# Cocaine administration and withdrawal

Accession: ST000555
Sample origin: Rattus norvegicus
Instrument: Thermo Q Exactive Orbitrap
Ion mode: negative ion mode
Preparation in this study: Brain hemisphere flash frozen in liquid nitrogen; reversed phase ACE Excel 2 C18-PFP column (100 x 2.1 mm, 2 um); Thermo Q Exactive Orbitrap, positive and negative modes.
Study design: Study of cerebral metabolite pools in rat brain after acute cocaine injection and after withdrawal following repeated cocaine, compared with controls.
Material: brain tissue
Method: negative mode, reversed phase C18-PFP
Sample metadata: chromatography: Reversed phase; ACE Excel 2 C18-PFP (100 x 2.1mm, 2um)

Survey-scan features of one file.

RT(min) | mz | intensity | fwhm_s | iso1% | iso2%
3.57 | 901.5 | 8.3e3 | 3 | 48 | -
3.57 | 344.2 | 6.7e3 | 2 | - | -
3.58 | 748.0 | 4.0e4 | 3 | 29 | -
3.58 | 598.3 | 1.8e4 | 2 | - | -
3.58 | 677.2 | 7.4e3 | 1 | - | -
3.59 | 997.5 | 1.8e4 | 2 | - | -
3.59 | 755.9 | 1.3e4 | 2 | - | -
3.60 | 638.9 | 2.9e4 | 3 | - | -
3.60 | 375.0 | 1.1e4 | 2 | - | -
3.61 | 414.2 | 8.9e3 | 2 | - | -
3.61 | 625.4 | 7.3e3 | 2 | 28 | -
3.61 | 857.4 | 1.5e4 | 2 | 24 | -
3.61 | 473.4 | 1.1e4 | 2 | 27 | -
3.62 | 527.1 | 2.6e4 | 2 | 30 | 11
3.62 | 487.4 | 1.9e4 | 3 | 35 | -
3.62 | 885.7 | 1.1e4 | 3 | 58 | -
3.62 | 489.4 | 9.3e3 | 2 | 26 | 22
3.62 | 457.3 | 8.3e3 | 2 | 33 | -
3.62 | 885.3 | 6.3e3 | 3 | - | -
3.63 | 865.3 | 8.5e3 | 3 | 57 | -
3.63 | 929.6 | 7.0e3 | 2 | - | -
3.64 | 795.3 | 1.3e4 | 5 | 32 | -
3.64 | 806.4 | 9.8e3 | 3 | - | -
3.64 | 983.7 | 6.6e3 | 4 | - | -
3.65 | 794.8 | 2.3e4 | 3 | - | -
3.65 | 806.0 | 1.3e4 | 4 | - | -
3.65 | 816.5 | 6.9e3 | 3 | 34 | -
3.66 | 828.3 | 1.3e4 | 2 | - | -
3.66 | 794.5 | 1.3e4 | 5 | - | -
3.66 | 243.2 | 1.0e4 | 4 | - | -
3.66 | 336.3 | 9.0e3 | 3 | 32 | -
3.67 | 410.3 | 4.7e4 | 3 | 25 | 8
3.67 | 984.8 | 2.0e4 | 2 | 47 | -
3.67 | 942.6 | 9.0e3 | 2 | 34 | -
3.67 | 828.8 | 6.9e3 | 2 | - | -
3.67 | 680.1 | 6.3e3 | 3 | 41 | -
3.68 | 915.8 | 4.7e4 | 3 | 32 | 7
3.68 | 856.8 | 3.0e4 | 2 | - | -
3.68 | 955.4 | 1.6e4 | 3 | 63 | -
3.68 | 903.6 | 1.5e4 | 2 | 43 | -
3.68 | 898.7 | 1.2e4 | 3 | - | -
3.68 | 926.5 | 1.2e4 | 2 | - | -
3.68 | 221.1 | 8.7e3 | 2 | 14 | -
3.69 | 428.3 | 1.2e4 | 4 | 41 | -
3.70 | 933.8 | 4.2e4 | 2 | 69 | 19
3.70 | 944.6 | 1.2e4 | 2 | - | -
3.70 | 831.2 | 7.4e3 | 3 | - | -
3.70 | 197.1 | 7.3e3 | 3 | - | -
3.70 | 966.9 | 6.8e3 | 5 | 68 | -
3.71 | 143.1 | 2.1e4 | 4 | - | -
3.71 | 405.3 | 2.0e4 | 3 | 37 | 13
3.71 | 853.4 | 1.1e4 | 4 | - | -
3.71 | 961.7 | 6.0e3 | 2 | - | -
3.71 | 726.8 | 3.2e4 | 2 | 17 | 11
3.71 | 694.5 | 1.9e4 | 2 | 23 | -
3.71 | 969.1 | 1.6e4 | 2 | 46 | -
3.71 | 581.3 | 1.5e4 | 2 | - | -
3.71 | 926.0 | 1.1e4 | 3 | 91 | -
3.71 | 486.4 | 1.1e4 | 3 | - | -
3.71 | 345.2 | 6.5e3 | 2 | - | -
3.71 | 986.8 | 6.5e3 | 4 | - | -
3.72 | 853.1 | 1.7e4 | 2 | 20 | -
3.72 | 621.9 | 1.5e4 | 2 | 22 | -
3.72 | 993.9 | 1.0e4 | 4 | 41 | -
3.73 | 881.8 | 3.6e4 | 2 | - | -
3.73 | 777.6 | 3.3e4 | 2 | - | -
3.73 | 745.2 | 1.2e4 | 2 | - | -
3.74 | 848.3 | 1.5e4 | 3 | - | -
3.74 | 879.3 | 8.2e3 | 3 | 57 | -
3.75 | 257.2 | 4.9e4 | 2 | 20 | -
3.75 | 997.8 | 4.0e4 | 3 | 30 | -
3.75 | 589.3 | 7.3e3 | 3 | 32 | -
3.75 | 283.2 | 1.1e4 | 2 | - | -
3.75 | 905.1 | 8.1e3 | 3 | - | -
3.76 | 755.2 | 1.8e4 | 2 | - | -
3.76 | 806.0 | 1.5e4 | 3 | - | -
3.76 | 751.6 | 1.5e4 | 2 | - | -
3.77 | 241.1 | 2.1e4 | 2 | 21 | -
3.77 | 752.0 | 1.1e4 | 3 | - | -
3.77 | 837.4 | 6.9e3 | 3 | - | -
3.77 | 755.9 | 6.3e3 | 3 | - | -
3.78 | 802.2 | 2.5e4 | 2 | - | -
3.78 | 641.8 | 8.8e3 | 1 | - | -
3.78 | 821.6 | 8.3e3 | 3 | 28 | 24
3.78 | 905.9 | 6.6e3 | 4 | - | -
3.79 | 802.8 | 1.2e4 | 3 | - | -
3.80 | 830.8 | 2.5e4 | 2 | 69 | -
3.80 | 691.4 | 7.6e3 | 3 | - | -
3.80 | 871.9 | 1.2e4 | 3 | 33 | 20
3.80 | 780.9 | 9.9e3 | 3 | - | -
3.80 | 969.3 | 9.2e3 | 3 | - | -
3.80 | 930.2 | 6.0e3 | 2 | - | -
3.80 | 980.2 | 5.9e3 | 2 | 46 | -
3.81 | 820.0 | 3.4e4 | 3 | - | -
3.81 | 780.2 | 9.3e3 | 3 | - | -
3.81 | 491.8 | 7.8e3 | 2 | - | -
3.82 | 869.6 | 3.6e4 | 3 | 57 | 13
3.82 | 820.4 | 3.1e4 | 4 | - | -
3.82 | 950.0 | 6.8e3 | 3 | - | -
3.82 | 764.7 | 6.8e3 | 2 | - | -
